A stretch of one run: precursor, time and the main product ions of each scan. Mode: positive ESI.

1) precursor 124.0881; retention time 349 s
124.088,100 84.957,26 80.319,9

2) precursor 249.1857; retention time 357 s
249.189,100 193.124,44 232.038,22 125.093,16 191.074,16 216.036,16 209.093,15

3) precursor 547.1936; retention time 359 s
337.103,100 338.106,14 233.079,13 234.081,8 233.045,6 337.038,5 114.987,3 231.061,2 361.109,2 462.978,2 545.237,2 275.147,2 293.134,2 265.049,2 421.109,2 336.749,2 339.100,2

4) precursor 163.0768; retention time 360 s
163.076,100 105.037,29

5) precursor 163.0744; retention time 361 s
163.073,100 105.023,39

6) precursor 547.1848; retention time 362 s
337.103,100 338.103,25 233.078,20 338.074,9 339.109,5 234.086,5 365.129,4 511.326,4 337.985,3 233.036,3 264.979,3 336.971,3 528.024,3 335.225,2 354.178,2 510.276,2

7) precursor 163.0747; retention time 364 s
163.078,100 105.036,35 106.039,10

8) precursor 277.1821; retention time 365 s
277.181,100 91.054,44 235.171,42 149.021,27 258.001,27 180.110,25 221.118,24 233.093,20 207.054,19 253.019,18

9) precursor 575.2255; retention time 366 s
337.103,100 365.130,86 366.146,41 261.113,31 338.107,12 325.284,11 367.147,10 263.105,9 519.065,9 227.043,8 541.239,7 262.119,6 299.190,6 368.090,6 382.730,6 366.054,5 541.123,4 361.872,4 572.172,4 555.221,4 467.234,4 365.030,3 390.923,3 262.062,3 367.064,2

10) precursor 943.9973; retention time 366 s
943.984,100 385.092,35 629.100,28 389.203,27 603.780,23 674.699,21 247.114,21 371.063,21 261.107,20 101.856,19 231.062,19 285.057,19 663.264,19 457.900,18 784.386,18 748.705,18 403.077,18 303.161,16 925.367,14 653.180,13 457.291,12 908.279,12 617.131,12 391.069,11 621.432,11 916.776,9 325.159,9 910.652,9 305.128,8 941.120,8 621.024,7 433.510,5

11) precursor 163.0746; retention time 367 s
163.073,100 105.032,40 127.118,9 113.132,3

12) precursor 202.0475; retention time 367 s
202.046,100 161.099,26 87.037,24 160.086,18 161.062,16 183.130,8 144.921,7 175.108,6

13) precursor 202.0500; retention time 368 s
202.050,100 202.042,100 201.158,26 201.071,14 200.896,4

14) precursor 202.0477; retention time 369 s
202.049,100 198.116,16 180.988,13 177.940,9 184.116,7 177.112,7

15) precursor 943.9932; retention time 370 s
944.002,100 941.728,17 316.987,16 440.892,11 626.852,10 501.237,10 631.212,10 760.551,10 662.225,9 237.148,9 920.948,8 626.685,8 766.902,8 597.355,6 393.083,5 415.437,5 707.054,5

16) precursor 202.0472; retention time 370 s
179.001,100 165.036,93 174.057,85

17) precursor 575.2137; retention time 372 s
365.135,100 337.102,64 261.109,56 365.092,24 366.136,19 234.076,8 337.178,8 338.092,7 366.096,7 233.081,7 338.064,7 441.168,6 337.060,5 365.043,5 332.970,5 573.396,4 365.010,4 407.050,4 401.045,4 445.189,4 509.276,4 444.160,3 336.991,3 279.892,2 338.755,2

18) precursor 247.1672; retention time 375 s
124.090,100 203.129,28 215.017,24 205.127,18 219.150,18 109.063,17 173.139,17 124.064,15 211.193,15 224.027,8

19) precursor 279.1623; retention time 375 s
149.025,100 279.160,60 149.006,46 150.029,45 241.036,31 151.112,27 121.004,26 221.208,26 209.157,24 90.973,20 213.913,20 205.098,18 225.104,13 191.083,12 251.040,12 204.088,7

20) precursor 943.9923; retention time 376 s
943.998,100 340.849,14 95.049,14 663.055,13 235.136,11 481.922,11 392.003,11 465.244,11 371.146,10 917.532,10 942.086,10 339.236,10 599.282,9 337.106,9 696.907,8 630.961,8 602.820,8 808.037,8 711.148,7 743.050,7 533.055,6 914.797,4 693.270,4 820.912,4

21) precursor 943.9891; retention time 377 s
943.989,100 535.106,8 595.159,8 263.143,7 773.032,7 223.118,6 337.104,6 354.216,6 475.282,6 453.254,6 155.101,6 281.169,5 485.961,5 329.020,5 925.194,5 338.078,4 365.137,4 448.782,4 845.566,4 418.891,4 206.124,4 268.312,3 338.225,3 501.187,3 927.565,3 925.710,3 414.029,3 148.115,2 591.635,2 534.901,2 936.930,1

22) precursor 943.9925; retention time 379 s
943.985,100 245.175,14 337.059,14 327.237,13 337.111,13 375.138,11 434.185,10 255.047,10 619.093,10 438.073,9 447.176,9 498.888,9 548.317,9 397.220,9 626.868,9 697.173,9 385.073,9 293.787,8 630.146,7 409.238,7 826.827,6 652.911,5 789.957,5 681.408,4

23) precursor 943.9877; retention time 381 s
601.907,100 158.139,84 368.661,82 168.119,77 644.851,65 897.805,65 601.245,63 433.173,61 251.068,58 338.129,58 877.301,58 883.607,55 320.131,52 365.127,45 745.051,42 626.216,34 708.932,34 395.075,32 531.848,32 630.074,31 631.370,31 509.009,26 545.161,26 257.124,23 941.264,23

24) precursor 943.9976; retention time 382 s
943.996,100 169.085,15 294.838,13 929.442,13 326.164,13 602.905,11 626.870,9 337.108,9 885.150,9 371.229,8 704.993,8 646.892,6 759.991,6 177.231,5 879.074,5 382.920,5 104.990,3

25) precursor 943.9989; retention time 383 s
220.108,100 571.262,68 350.990,65 255.063,64 628.164,62 338.117,61 342.048,61 291.014,56 417.247,56 632.862,55 456.954,53 633.120,48 383.163,45 600.330,44 630.154,42 573.239,41 557.832,30 236.298,17 759.947,17

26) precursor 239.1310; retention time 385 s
163.073,100 116.998,26 105.029,25 164.065,23

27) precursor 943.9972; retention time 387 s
337.103,100 297.169,80 602.115,70 367.187,68 675.300,59 357.958,54 603.243,54 903.052,53 121.099,46 575.165,46 166.049,44 129.071,42 627.969,38 764.444,38 338.095,37 835.030,33 503.080,25

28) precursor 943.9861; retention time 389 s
943.998,100 337.107,19 829.570,15 648.181,15 338.100,12 541.315,10 763.441,10 496.273,10 636.263,10 452.949,9 533.116,9 395.052,8 511.125,8 736.944,7 367.121,6 289.786,6 395.167,6 365.148,5 901.099,5 547.030,5 629.193,4 321.989,3 657.569,3

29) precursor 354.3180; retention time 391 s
354.316,100 331.294,65 293.121,41 147.087,40 352.360,37 230.128,27 222.053,23 313.201,21 144.950,20 211.184,17 131.090,15 345.744,11

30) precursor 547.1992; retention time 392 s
337.102,100 233.072,23 338.109,17 339.115,10 337.024,5 234.080,5 338.062,5 235.082,4 453.966,4 365.124,4 316.740,4 339.067,4 182.946,4 527.005,4 184.957,3 405.021,3 262.114,2 539.149,2 544.178,2

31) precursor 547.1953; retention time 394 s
337.105,100 338.106,20 233.079,13 365.133,5 405.107,4 366.131,3 214.176,3 396.017,3 366.116,3 267.065,2 336.998,2 115.934,2 439.971,2 371.080,2 365.202,2

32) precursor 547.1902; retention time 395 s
337.105,100 338.100,30 233.077,21 338.057,6 234.020,3 339.815,3 399.052,3 480.242,3 235.087,2 262.098,2 318.072,2 407.057,2 339.010,2 391.062,2

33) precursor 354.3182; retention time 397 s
331.277,100 331.303,100 97.046,77 313.298,58 99.062,38 334.216,34 349.292,28 161.815,12

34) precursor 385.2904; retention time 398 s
385.291,100 366.736,10 181.010,8 311.156,5 313.204,5 323.252,2

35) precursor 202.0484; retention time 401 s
202.051,100 109.101,23 182.049,21 156.099,21 177.934,16 185.788,11

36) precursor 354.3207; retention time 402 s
354.321,100 331.303,65 332.297,45 222.065,27 217.072,25 230.130,24 313.281,22 141.069,21 266.989,19 253.025,18 312.968,17 314.297,15 122.002,14 294.295,14 323.986,14 349.305,14 331.214,13 285.008,12 295.211,12 342.689,12 219.094,11 332.264,11 234.226,10 296.095,10 142.953,9 319.897,6 332.666,3

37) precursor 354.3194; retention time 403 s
331.302,100 332.308,24 77.003,20 99.060,19 294.986,18 259.217,18 331.242,18 111.122,17 313.300,17 180.107,17 145.090,16 200.128,16 254.263,16 349.308,16 137.137,15 348.204,15 148.092,13 235.126,13 293.146,12 182.097,11 337.159,6 232.097,6

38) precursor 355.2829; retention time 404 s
355.278,100 331.310,50 349.314,21 182.122,17 313.297,16 313.275,16 95.012,16 312.265,15 181.084,14 206.011,14 125.066,13 182.098,13 222.032,13 339.315,13 332.305,13 183.112,12 200.125,11 333.298,10 353.073,9 299.250,7 331.208,6 326.246,5 201.065,3

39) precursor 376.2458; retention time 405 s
376.248,100 264.089,9 245.116,8 321.178,8 195.103,8 297.244,6 316.224,6 263.106,6 279.136,5 341.198,3 316.175,2 264.143,2

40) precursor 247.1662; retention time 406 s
124.089,100 230.104,46 148.086,41

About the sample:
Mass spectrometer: maXis
Study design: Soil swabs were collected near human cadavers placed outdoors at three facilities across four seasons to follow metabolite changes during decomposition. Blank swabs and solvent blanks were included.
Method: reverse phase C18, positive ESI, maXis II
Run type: blank
Project: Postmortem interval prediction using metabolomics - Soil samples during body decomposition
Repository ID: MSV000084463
